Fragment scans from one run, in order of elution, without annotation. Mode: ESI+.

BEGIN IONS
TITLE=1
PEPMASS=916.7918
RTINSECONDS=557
223.0638 20
266.9986 15
281.0506 34
297.0819 16
341.0171 30
355.0688 98
356.0710 24
371.1003 100
372.1028 24
429.0880 40
445.1198 49
446.1213 16
599.5041 13
881.7553 49
END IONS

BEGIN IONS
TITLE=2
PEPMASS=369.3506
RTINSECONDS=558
119.0837 40
135.1214 71
147.1175 100
161.1306 23
163.1520 47
266.9833 40
END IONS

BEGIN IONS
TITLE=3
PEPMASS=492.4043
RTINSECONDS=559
57.0695 4
102.1261 100
363.1701 42
419.2235 8
475.2935 16
END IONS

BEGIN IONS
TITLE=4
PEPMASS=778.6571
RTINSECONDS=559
237.0387 13
355.0648 17
373.1018 16
430.0903 11
431.0792 15
461.3028 11
491.3390 36
731.5802 19
743.1904 12
743.5957 34
743.6286 64
760.6322 17
761.6335 32
778.6552 100
END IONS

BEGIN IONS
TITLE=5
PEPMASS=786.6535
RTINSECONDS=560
184.0739 100
369.3546 18
489.3954 11
491.4081 13
515.4073 14
519.4476 15
543.4360 4
575.5091 20
603.5504 6
769.6188 5
784.0974 9
786.6547 91
END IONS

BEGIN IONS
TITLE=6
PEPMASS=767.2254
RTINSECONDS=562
207.0307 12
223.0618 26
266.9997 13
281.0515 40
297.0785 26
299.0616 8
341.0212 27
355.0690 100
371.1000 77
429.0889 43
445.1157 37
503.1195 8
519.1403 10
767.2261 53
END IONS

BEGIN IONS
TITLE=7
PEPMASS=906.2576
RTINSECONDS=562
207.0312 2
221.0840 11
281.0499 11
295.1019 4
299.0609 3
341.0173 14
355.0688 37
359.0273 3
400.9843 3
415.0362 5
429.0876 52
503.1059 5
889.2283 4
906.2532 100
END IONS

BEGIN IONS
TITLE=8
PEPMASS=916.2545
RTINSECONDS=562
223.0564 9
341.0083 20
355.0688 20
371.1040 30
445.1216 22
503.1128 9
599.5044 22
602.5192 18
616.4957 13
618.5084 21
881.7738 9
898.7144 9
898.7440 9
916.2435 100
END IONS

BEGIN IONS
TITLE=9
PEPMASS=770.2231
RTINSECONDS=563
223.0642 33
281.0520 72
282.0526 37
297.0839 34
355.0704 100
356.0729 67
357.0678 74
359.0602 33
371.0996 86
372.0980 50
373.0943 32
429.0896 39
445.1192 43
770.2244 96
END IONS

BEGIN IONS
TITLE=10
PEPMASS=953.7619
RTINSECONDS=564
223.0646 12
267.0002 9
281.0525 19
297.0821 8
341.0164 14
355.0707 70
356.0706 12
371.1006 61
372.0999 9
429.0884 31
445.1200 32
446.1230 10
936.7016 9
953.7634 100
END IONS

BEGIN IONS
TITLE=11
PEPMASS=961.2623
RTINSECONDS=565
69.0472 7
71.0624 3
73.0802 1
88.1120 1
257.0309 2
281.0449 1
341.0223 2
355.0724 1
357.0831 1
358.0773 1
371.1008 3
372.0992 2
925.7867 9
961.2740 100
END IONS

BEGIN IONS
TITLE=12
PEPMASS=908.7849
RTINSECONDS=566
221.0829 35
281.0511 40
341.0188 51
342.0195 23
343.0159 27
355.0704 97
356.0704 45
357.0688 55
429.0878 92
430.0884 66
431.0834 100
597.4917 38
599.5051 29
908.7915 22
END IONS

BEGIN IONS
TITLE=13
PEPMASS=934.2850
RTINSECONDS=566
219.1755 1
597.4879 4
622.4717 1
934.2817 100
END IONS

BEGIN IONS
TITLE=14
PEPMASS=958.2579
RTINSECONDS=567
69.0457 6
281.0471 8
341.0161 5
355.0665 14
356.0651 8
357.0619 10
359.0655 7
371.1026 14
373.0962 10
375.0909 6
429.3684 4
432.0833 8
647.5255 5
958.2620 100
END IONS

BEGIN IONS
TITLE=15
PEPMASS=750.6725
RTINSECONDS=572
88.1129 18
361.2674 2
451.3722 3
453.3911 4
463.3839 3
477.3918 10
479.4047 5
535.4655 3
549.4831 25
563.4899 5
577.5287 7
715.5671 3
715.6735 8
750.6649 100
END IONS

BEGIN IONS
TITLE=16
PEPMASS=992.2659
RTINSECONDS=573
223.0629 10
281.0509 16
341.0168 13
355.0693 51
356.0706 19
357.0663 16
371.1007 48
372.1018 23
373.0998 17
429.0877 20
445.1195 24
446.1185 12
447.1192 10
992.2673 100
END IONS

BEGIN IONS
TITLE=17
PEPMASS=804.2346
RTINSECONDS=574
223.0638 17
267.0009 12
281.0541 32
285.0062 13
297.0818 19
299.0607 11
341.0221 20
355.0711 100
359.0278 13
371.1009 70
429.0885 38
445.1136 27
503.1061 9
804.2350 80
END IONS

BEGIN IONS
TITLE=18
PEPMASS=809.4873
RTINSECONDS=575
355.0686 4
357.0759 3
373.0910 6
374.1058 3
432.0861 3
435.4461 4
435.4743 4
523.4592 4
577.5251 5
578.5198 12
578.5343 6
605.5588 4
792.6729 4
809.4869 100
END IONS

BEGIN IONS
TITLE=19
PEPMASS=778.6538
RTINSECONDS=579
221.0463 13
237.0408 16
357.0701 12
371.0933 9
372.0959 10
431.0885 7
447.1101 9
473.3282 17
489.3213 12
491.3453 23
725.6267 7
743.6226 73
761.6242 39
778.6600 100
END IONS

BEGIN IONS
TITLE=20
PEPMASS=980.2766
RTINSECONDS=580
221.0842 12
281.0508 22
295.1031 6
299.0615 8
341.0179 13
355.0697 29
359.0277 4
369.1215 4
415.0362 9
429.0878 42
503.1063 38
963.2462 8
977.1192 3
980.2706 100
END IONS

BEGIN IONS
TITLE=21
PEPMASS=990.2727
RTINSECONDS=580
223.0638 16
224.0715 10
281.0502 56
299.0620 19
341.0227 48
355.0693 100
359.0383 18
371.1013 73
415.0391 17
429.0858 64
445.1140 26
503.1069 33
954.7683 12
980.2643 10
END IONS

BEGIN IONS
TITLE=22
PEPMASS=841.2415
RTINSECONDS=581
223.0646 19
266.9999 13
281.0501 41
297.0825 15
299.0627 9
341.0182 29
355.0698 100
359.0278 6
371.1018 81
429.0888 47
445.1191 40
503.1057 15
519.1453 9
841.2441 80
END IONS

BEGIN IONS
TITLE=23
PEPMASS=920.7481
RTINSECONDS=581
221.0884 5
295.1057 3
313.1172 3
369.1059 4
369.1258 4
491.3727 12
493.3868 7
501.3878 6
575.5006 11
603.5220 6
757.6102 11
764.6323 4
775.6851 4
920.7414 100
END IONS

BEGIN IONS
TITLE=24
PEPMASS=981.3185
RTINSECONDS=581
221.0846 36
281.0515 64
282.0518 29
299.0617 18
341.0184 34
342.0183 19
355.0701 78
356.0714 46
415.0369 20
429.0890 100
430.0903 78
503.1078 72
504.1093 77
964.2504 31
END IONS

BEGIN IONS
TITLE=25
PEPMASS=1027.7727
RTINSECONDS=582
223.0647 7
267.0022 7
281.0501 15
297.0822 7
341.0153 17
355.0689 54
356.0702 15
371.1026 60
372.1037 13
429.0877 24
430.0919 11
445.1173 33
446.1163 9
1027.7786 100
END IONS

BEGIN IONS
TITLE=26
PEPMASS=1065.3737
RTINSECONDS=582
102.1284 38
223.0623 22
281.0531 34
297.0816 16
341.0224 22
355.0695 83
356.0713 21
357.0674 16
371.1006 100
372.1023 27
373.1046 14
429.0896 60
430.0837 18
445.1241 23
END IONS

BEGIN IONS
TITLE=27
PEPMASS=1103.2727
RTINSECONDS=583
281.0439 18
341.0179 29
355.0748 100
356.0753 57
357.0926 20
371.1010 96
372.0940 25
429.0857 20
429.1031 22
445.1177 29
446.1087 28
474.9997 51
489.0685 17
505.0952 29
END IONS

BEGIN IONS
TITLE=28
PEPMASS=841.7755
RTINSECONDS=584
223.0632 17
266.9994 14
281.0505 37
297.0830 17
299.0605 11
341.0165 30
355.0696 100
356.0701 21
371.1018 76
372.1022 19
429.0887 39
430.0892 12
445.1193 32
602.5234 17
END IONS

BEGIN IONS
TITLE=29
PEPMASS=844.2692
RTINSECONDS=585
355.0713 38
356.0710 22
357.0673 25
371.1027 31
373.1006 24
545.4573 59
546.4600 100
547.4695 27
548.4745 42
571.4724 26
572.4752 53
599.5002 20
600.5055 60
826.6979 56
END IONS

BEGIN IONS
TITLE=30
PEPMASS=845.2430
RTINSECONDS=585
355.0714 12
545.4539 36
546.4594 100
547.4645 94
548.4735 44
549.4797 56
572.4752 45
573.4769 58
575.4904 21
598.4832 27
599.4952 41
600.5079 41
601.5090 48
827.7030 90
END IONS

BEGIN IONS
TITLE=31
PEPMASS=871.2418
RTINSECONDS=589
523.4789 9
571.4595 39
572.4677 63
573.4781 100
574.4828 60
575.4926 55
597.4881 21
598.4926 30
599.4790 17
599.4983 28
600.4954 10
601.5111 13
853.7188 86
867.9539 11
END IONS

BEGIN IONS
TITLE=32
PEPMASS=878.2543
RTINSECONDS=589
221.0829 5
223.0625 13
266.9984 13
281.0499 36
297.0816 13
299.0614 9
341.0174 31
355.0695 100
359.0284 6
371.1003 81
429.0884 39
445.1192 34
503.1081 10
878.2520 89
END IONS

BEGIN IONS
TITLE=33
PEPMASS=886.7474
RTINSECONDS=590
313.2707 3
339.2828 1
549.4697 1
573.4788 3
575.5010 83
577.5163 42
579.8069 1
587.4553 2
589.4676 1
599.5048 2
603.5533 3
613.4857 5
869.7202 28
886.7384 100
END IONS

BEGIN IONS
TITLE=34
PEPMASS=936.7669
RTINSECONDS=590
313.2662 8
573.4880 11
601.5129 11
623.5056 15
625.4852 4
625.5159 40
625.5453 11
627.5164 42
649.5230 4
826.6534 18
843.7040 4
919.7337 7
919.7602 23
936.7709 100
END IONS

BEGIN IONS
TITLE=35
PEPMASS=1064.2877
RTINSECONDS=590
223.0644 5
266.9995 4
281.0505 9
297.0826 7
341.0187 11
355.0680 41
359.0244 5
371.1012 48
415.0337 2
429.0880 25
445.1218 28
503.1048 7
519.1373 8
1064.2882 100
END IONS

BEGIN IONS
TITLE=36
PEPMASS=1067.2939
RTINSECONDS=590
281.0519 7
355.0703 25
356.0694 13
357.0658 12
371.0995 26
372.0989 16
373.0989 15
429.0882 12
430.0876 8
431.0857 8
445.1198 15
446.1220 9
447.1167 9
1067.2816 100
END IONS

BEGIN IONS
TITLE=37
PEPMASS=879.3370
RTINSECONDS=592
223.0631 18
266.9987 17
281.0511 37
297.0823 13
341.0178 32
355.0697 100
356.0706 34
357.0683 15
371.1013 78
372.1026 24
429.0880 42
430.0885 15
445.1190 34
446.1205 12
END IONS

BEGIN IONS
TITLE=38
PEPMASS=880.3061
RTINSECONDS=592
223.0634 16
281.0508 36
341.0179 31
355.0704 100
356.0707 48
357.0686 36
371.1014 68
372.1015 36
373.1002 32
429.0879 33
430.0902 22
431.0872 19
445.1194 29
446.1195 19
END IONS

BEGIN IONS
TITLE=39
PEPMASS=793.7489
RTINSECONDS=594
493.4232 31
494.4276 44
495.4379 63
496.4427 97
519.4377 47
520.4421 85
521.4537 28
522.4591 56
547.4697 42
548.4724 84
550.4883 25
575.5009 34
576.5042 100
604.5376 14
END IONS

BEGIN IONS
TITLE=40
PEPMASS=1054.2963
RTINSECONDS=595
221.0850 15
281.0520 20
295.1043 9
299.0625 8
341.0188 10
355.0698 38
369.1224 7
415.0369 9
429.0881 32
503.1069 32
577.1257 14
1037.2677 18
1050.9033 5
1054.2902 100
END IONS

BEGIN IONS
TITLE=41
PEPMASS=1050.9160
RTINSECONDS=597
281.0565 6
355.0696 74
429.0851 68
943.8111 42
1015.8257 22
1032.8989 33
1050.9058 100
END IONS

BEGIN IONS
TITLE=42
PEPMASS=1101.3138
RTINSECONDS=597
223.0649 3
266.9996 2
281.0528 6
297.0810 3
299.0611 1
341.0169 6
355.0703 23
371.0992 29
429.0907 15
445.1212 16
503.1117 4
519.1422 4
1083.7756 1
1101.3022 100
END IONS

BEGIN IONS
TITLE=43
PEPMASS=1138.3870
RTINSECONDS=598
102.1277 13
223.0602 7
281.0516 26
297.0814 9
299.0702 9
341.0207 22
355.0692 71
371.0999 100
372.1237 7
429.0867 43
445.1202 60
446.1252 7
519.1442 21
1104.1740 7
END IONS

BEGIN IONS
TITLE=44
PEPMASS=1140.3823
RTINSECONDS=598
281.0501 30
297.0831 16
341.0198 20
355.0689 84
356.0712 36
357.0680 22
371.0998 100
372.1005 33
373.0973 25
429.0874 38
430.0907 21
445.1192 50
446.1172 20
447.1183 16
END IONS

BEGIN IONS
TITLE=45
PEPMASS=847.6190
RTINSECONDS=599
546.4528 14
547.4659 28
548.4778 59
549.4767 100
550.4808 49
573.4856 23
574.4890 32
575.4915 36
576.4948 29
600.5043 42
601.5091 46
602.5106 30
830.7168 44
845.0277 14
END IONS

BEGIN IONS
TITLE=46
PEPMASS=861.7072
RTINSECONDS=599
843.7061 11
843.7240 57
861.7102 100
END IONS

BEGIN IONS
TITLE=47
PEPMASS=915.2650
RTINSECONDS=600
223.0631 11
266.9985 10
281.0507 26
297.0816 11
299.0614 8
341.0177 26
355.0687 91
371.1001 73
429.0873 36
445.1188 34
503.1055 10
601.5171 11
603.5305 49
915.2593 100
END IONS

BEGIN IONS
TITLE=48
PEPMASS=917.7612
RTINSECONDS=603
281.0514 35
355.0683 92
356.0701 49
357.0670 33
371.1026 71
372.1039 36
373.0991 43
429.0885 34
431.0874 27
445.1204 32
604.5370 56
605.5391 100
606.5393 67
900.7632 35
END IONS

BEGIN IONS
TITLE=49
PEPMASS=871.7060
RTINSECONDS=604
261.2208 6
571.4695 11
572.4733 17
573.4852 58
574.4886 100
575.5015 38
576.5038 70
597.4847 28
598.4890 57
599.5004 26
600.5042 50
602.5208 8
836.7184 11
854.7274 65
END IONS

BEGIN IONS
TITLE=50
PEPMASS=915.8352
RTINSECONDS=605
339.2900 3
355.0663 9
371.0998 4
597.4811 6
599.5038 30
601.5203 14
602.5159 4
603.5317 46
604.5327 100
605.5454 3
616.4985 6
879.7373 3
880.7479 5
898.7535 22
END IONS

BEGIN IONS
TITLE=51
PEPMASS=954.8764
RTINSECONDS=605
281.0504 36
341.0169 31
355.0692 100
356.0700 55
357.0673 50
371.1004 81
372.1011 46
373.0989 40
429.0875 41
430.0891 29
431.0858 27
445.1180 35
446.1194 26
447.1169 25
END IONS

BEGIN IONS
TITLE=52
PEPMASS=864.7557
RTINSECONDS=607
88.1088 4
88.1157 12
549.4868 17
551.4961 6
551.5379 4
561.4826 22
575.4926 12
577.4664 4
577.5130 100
587.5026 6
591.5126 4
599.4861 3
599.5059 10
605.5610 3
END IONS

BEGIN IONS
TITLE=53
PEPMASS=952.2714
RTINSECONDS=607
223.0640 9
266.9990 9
281.0506 25
297.0826 10
299.0601 7
341.0172 25
355.0699 85
359.0259 6
371.1008 76
429.0864 45
445.1172 42
503.1058 10
519.1376 5
952.2701 100
END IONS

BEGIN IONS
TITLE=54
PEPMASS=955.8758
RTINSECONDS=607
281.0502 38
341.0168 31
355.0696 100
356.0701 66
357.0674 87
358.0684 32
371.0992 86
372.1005 60
373.0988 72
429.0879 36
430.0861 28
431.0853 37
445.1186 32
447.1166 38
END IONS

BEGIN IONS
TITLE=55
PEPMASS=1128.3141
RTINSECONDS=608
221.0851 10
281.0515 11
295.1038 6
299.0623 4
341.0180 7
355.0699 27
369.1220 5
415.0363 4
429.0879 31
503.1067 16
577.1250 6
651.1426 3
1111.2845 14
1128.3064 100
END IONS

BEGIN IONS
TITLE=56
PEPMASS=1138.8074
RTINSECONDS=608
223.0621 4
281.0518 9
297.0796 4
341.0186 7
355.0687 33
356.0699 7
371.1028 42
372.1028 9
429.0852 16
430.0902 5
445.1194 22
446.1214 5
519.1403 6
1138.8070 100
END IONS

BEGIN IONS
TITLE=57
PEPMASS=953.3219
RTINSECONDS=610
223.0634 13
266.9994 14
281.0498 32
297.0801 12
341.0180 29
355.0681 100
356.0693 28
371.1010 83
372.1014 24
429.0862 43
430.0906 17
445.1202 37
446.1192 15
503.1064 11
END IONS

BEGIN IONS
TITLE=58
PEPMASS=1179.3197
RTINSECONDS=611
281.0519 4
355.0683 13
356.0685 7
357.0675 10
371.1001 15
372.1038 9
373.0997 8
429.0880 5
430.0865 4
431.0847 4
445.1163 6
446.1154 5
447.1181 7
1179.3181 100
END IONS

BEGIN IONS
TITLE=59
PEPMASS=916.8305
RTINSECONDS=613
88.1135 20
575.4973 1
601.5175 4
603.5324 15
605.5470 6
617.5151 1
899.7563 4
913.8619 1
916.8210 100
END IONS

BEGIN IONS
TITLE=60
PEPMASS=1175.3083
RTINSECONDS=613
221.0900 3
223.0638 4
281.0523 7
299.0630 4
341.0172 10
355.0675 46
371.1004 44
429.0877 22
445.1155 23
503.1094 5
519.1444 4
872.7585 3
1157.0437 4
1175.3158 100
END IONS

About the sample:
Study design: Plasma lipidomics of patients with metabolic syndrome across several clinic visits, compared with control subjects. Pooled plasma, experiment pools and lipid standards serve as quality controls.
Sample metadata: run type: pooled QC
Project: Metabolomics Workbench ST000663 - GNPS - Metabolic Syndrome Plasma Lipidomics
